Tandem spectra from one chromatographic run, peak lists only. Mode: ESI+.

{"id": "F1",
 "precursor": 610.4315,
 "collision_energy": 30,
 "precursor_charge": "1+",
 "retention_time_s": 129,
 "peakList": [[63.970, 0.079], [66.944, 0.074], [77.875, 0.091], [92.103, 0.295], [112.848, 0.099], [141.018, 0.149], [151.075, 1.000], [236.927, 0.086], [397.180, 0.110]]}

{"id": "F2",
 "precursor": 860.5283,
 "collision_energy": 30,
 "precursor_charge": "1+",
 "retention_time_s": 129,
 "peakList": [[92.106, 0.140], [184.074, 1.000], [405.995, 0.166], [614.129, 0.173]]}

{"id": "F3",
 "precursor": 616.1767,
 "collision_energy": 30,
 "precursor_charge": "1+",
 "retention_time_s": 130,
 "peakList": [[83.022, 0.364], [89.060, 0.433], [557.160, 0.803], [616.173, 1.000]]}

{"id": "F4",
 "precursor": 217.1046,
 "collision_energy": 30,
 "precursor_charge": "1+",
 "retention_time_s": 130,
 "peakList": [[92.101, 0.053], [114.092, 0.063], [185.153, 0.061], [217.104, 1.000]]}

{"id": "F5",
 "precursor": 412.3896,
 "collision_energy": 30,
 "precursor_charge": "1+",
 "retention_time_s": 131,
 "peakList": [[59.061, 1.000], [60.023, 0.074], [91.910, 0.083], [92.105, 0.377], [96.987, 0.085], [112.053, 0.096], [268.036, 0.099]]}

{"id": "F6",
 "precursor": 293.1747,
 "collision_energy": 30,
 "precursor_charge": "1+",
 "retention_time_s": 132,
 "peakList": [[104.095, 0.105], [143.041, 0.110], [181.049, 0.143], [209.118, 0.113], [237.112, 0.135], [293.174, 1.000]]}

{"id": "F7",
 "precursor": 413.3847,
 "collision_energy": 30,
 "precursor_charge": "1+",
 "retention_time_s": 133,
 "peakList": [[58.996, 0.022], [59.061, 1.000], [92.104, 0.061], [167.848, 0.027], [194.189, 0.027]]}

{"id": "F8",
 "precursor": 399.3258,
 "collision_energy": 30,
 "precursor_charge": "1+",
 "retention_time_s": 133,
 "peakList": [[59.061, 1.000], [80.891, 0.424], [148.917, 0.477], [188.971, 0.427], [399.324, 0.859]]}

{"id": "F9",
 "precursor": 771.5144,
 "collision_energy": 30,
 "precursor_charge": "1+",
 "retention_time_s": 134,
 "peakList": [[59.061, 1.000], [66.061, 0.046], [92.099, 0.083], [92.105, 0.206], [170.018, 0.056], [184.073, 0.074], [571.078, 0.057], [684.885, 0.071]]}

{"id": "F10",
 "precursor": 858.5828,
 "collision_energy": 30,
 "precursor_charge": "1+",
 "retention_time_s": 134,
 "peakList": [[86.097, 0.157], [92.104, 0.099], [148.944, 0.048], [158.843, 0.050], [184.073, 1.000], [212.214, 0.057], [675.515, 0.503], [799.501, 0.091]]}

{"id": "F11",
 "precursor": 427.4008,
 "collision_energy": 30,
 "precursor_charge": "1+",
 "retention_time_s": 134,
 "peakList": [[59.061, 1.000], [88.969, 0.040], [386.436, 0.045]]}

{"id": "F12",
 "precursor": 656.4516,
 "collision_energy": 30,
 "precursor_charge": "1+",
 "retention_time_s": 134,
 "peakList": [[60.074, 0.203], [74.076, 0.163], [190.069, 0.212], [219.174, 1.000], [316.730, 0.189], [434.481, 0.265], [583.358, 0.297], [591.902, 0.238], [639.423, 0.435]]}

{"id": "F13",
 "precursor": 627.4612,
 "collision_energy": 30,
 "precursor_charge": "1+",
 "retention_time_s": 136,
 "peakList": [[59.061, 0.577], [79.030, 0.311], [92.103, 0.440], [143.087, 0.326], [379.451, 0.294], [383.329, 1.000], [435.193, 0.312]]}

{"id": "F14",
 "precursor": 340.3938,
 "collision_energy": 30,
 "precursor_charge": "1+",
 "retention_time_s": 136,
 "peakList": [[59.061, 0.081], [92.104, 0.354], [142.897, 0.076], [195.136, 0.098], [311.312, 0.102], [337.852, 0.084], [340.393, 1.000]]}

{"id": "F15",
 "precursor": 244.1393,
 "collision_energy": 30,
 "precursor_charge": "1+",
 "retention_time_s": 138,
 "peakList": [[61.078, 0.029], [69.071, 0.034], [83.086, 0.035], [92.104, 0.129], [97.065, 0.032], [97.102, 0.041], [101.009, 0.272], [101.951, 0.039], [119.019, 0.980], [124.024, 0.066], [137.029, 0.282], [142.035, 0.742], [160.045, 0.164], [161.066, 1.000], [163.148, 0.047], [171.993, 0.031], [179.076, 0.607], [184.082, 0.076], [223.166, 0.030]]}

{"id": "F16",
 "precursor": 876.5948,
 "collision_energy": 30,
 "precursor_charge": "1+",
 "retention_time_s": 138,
 "peakList": [[92.105, 0.152], [144.097, 0.084], [184.073, 1.000], [291.964, 0.096], [544.873, 0.091], [642.974, 0.088], [807.486, 0.101]]}

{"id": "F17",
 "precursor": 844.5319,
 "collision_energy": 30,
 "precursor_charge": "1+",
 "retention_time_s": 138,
 "peakList": [[68.898, 0.135], [71.086, 0.127], [92.102, 0.195], [184.073, 1.000], [279.891, 0.165], [325.089, 0.142], [341.306, 0.303], [352.694, 0.142], [642.948, 0.175], [765.040, 0.144]]}

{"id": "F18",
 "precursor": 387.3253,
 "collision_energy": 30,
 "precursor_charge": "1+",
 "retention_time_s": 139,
 "peakList": [[59.061, 1.000], [92.103, 0.521], [109.102, 0.477], [128.025, 0.375], [159.937, 0.365], [164.070, 0.388], [261.878, 0.384], [387.327, 0.866]]}

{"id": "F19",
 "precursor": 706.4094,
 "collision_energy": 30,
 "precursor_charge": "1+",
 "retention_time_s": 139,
 "peakList": [[63.969, 0.184], [64.020, 0.220], [105.070, 1.000], [109.021, 0.226], [135.080, 0.861], [160.169, 0.234], [208.010, 0.242], [230.024, 0.259], [285.146, 0.549], [389.211, 0.480]]}

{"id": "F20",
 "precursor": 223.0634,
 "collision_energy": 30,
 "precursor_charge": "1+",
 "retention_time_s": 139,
 "peakList": [[57.071, 0.382], [79.986, 0.292], [81.889, 0.321], [85.065, 0.328], [92.101, 0.565], [92.106, 0.392], [118.860, 0.386], [149.023, 1.000]]}

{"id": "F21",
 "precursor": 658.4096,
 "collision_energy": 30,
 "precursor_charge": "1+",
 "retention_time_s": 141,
 "peakList": [[59.061, 0.422], [92.101, 0.280], [92.106, 0.291], [126.049, 0.196], [135.080, 1.000], [285.149, 0.900], [341.210, 0.616], [360.739, 0.208]]}

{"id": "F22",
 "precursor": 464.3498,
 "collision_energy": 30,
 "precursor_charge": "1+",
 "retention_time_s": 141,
 "peakList": [[52.863, 0.035], [61.315, 0.024], [62.449, 0.035], [75.199, 0.027], [82.170, 0.030], [106.721, 0.031], [108.218, 0.031], [124.521, 0.029], [177.060, 0.029], [278.648, 0.032], [360.072, 0.030], [423.323, 1.000]]}

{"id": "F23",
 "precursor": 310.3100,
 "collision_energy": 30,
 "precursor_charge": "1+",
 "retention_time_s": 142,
 "peakList": [[55.055, 0.203], [69.071, 0.405], [83.086, 0.397], [86.061, 0.146], [92.101, 0.353], [95.086, 0.195], [97.065, 0.188], [97.102, 0.458], [111.117, 0.191], [114.092, 0.205], [121.101, 0.199], [154.063, 0.144], [275.274, 0.224], [293.283, 0.243], [310.310, 1.000]]}

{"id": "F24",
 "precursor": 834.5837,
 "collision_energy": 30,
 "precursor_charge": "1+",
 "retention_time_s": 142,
 "peakList": [[68.991, 0.035], [84.121, 0.035], [86.097, 0.080], [92.103, 0.085], [184.073, 1.000], [204.149, 0.039], [415.944, 0.047], [491.828, 0.050]]}

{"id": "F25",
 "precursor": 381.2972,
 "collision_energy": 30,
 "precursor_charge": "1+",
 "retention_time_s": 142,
 "peakList": [[59.061, 0.410], [64.070, 0.298], [217.910, 0.356], [265.271, 0.718], [360.028, 0.388], [381.296, 1.000]]}

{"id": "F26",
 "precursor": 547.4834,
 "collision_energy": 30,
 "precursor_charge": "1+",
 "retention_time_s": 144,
 "peakList": [[57.071, 0.275], [59.061, 0.108], [65.065, 0.043], [92.100, 0.062], [92.105, 0.074], [100.071, 0.048], [119.049, 0.047], [127.090, 0.042], [136.921, 0.042], [137.060, 0.337], [138.086, 0.046], [155.166, 0.046], [175.112, 0.194], [178.012, 0.050], [282.279, 1.000], [299.305, 0.495], [308.178, 0.051]]}

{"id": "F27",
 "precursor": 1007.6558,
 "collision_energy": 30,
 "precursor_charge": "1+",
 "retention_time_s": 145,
 "peakList": [[92.101, 1.000], [93.864, 0.323], [293.929, 0.322], [707.315, 0.368]]}

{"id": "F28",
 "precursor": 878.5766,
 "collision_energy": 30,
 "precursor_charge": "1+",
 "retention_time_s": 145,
 "peakList": [[61.933, 0.186], [92.103, 0.438], [184.073, 1.000], [201.887, 0.219], [290.200, 0.221], [382.988, 0.242], [527.298, 0.254]]}

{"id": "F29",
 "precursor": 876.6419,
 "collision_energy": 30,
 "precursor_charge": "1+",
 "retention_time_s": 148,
 "peakList": [[86.097, 0.078], [92.101, 0.058], [92.107, 0.050], [117.030, 0.024], [184.073, 1.000], [338.107, 0.030], [373.004, 0.034], [435.676, 0.029], [800.576, 0.038]]}

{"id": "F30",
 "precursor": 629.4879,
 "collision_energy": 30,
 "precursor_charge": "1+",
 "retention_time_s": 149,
 "peakList": [[59.061, 1.000], [90.938, 0.044], [92.102, 0.187], [134.001, 0.054], [144.031, 0.056], [222.204, 0.053], [446.259, 0.058]]}

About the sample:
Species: Homo sapiens
Mass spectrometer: Thermo Q Exactive Orbitrap
Material: cultured CD34+-derived reticulocytes
Method: lipidomics, positive mode
Extract: MeOH:MeCN:H2O (5:3:2)
Data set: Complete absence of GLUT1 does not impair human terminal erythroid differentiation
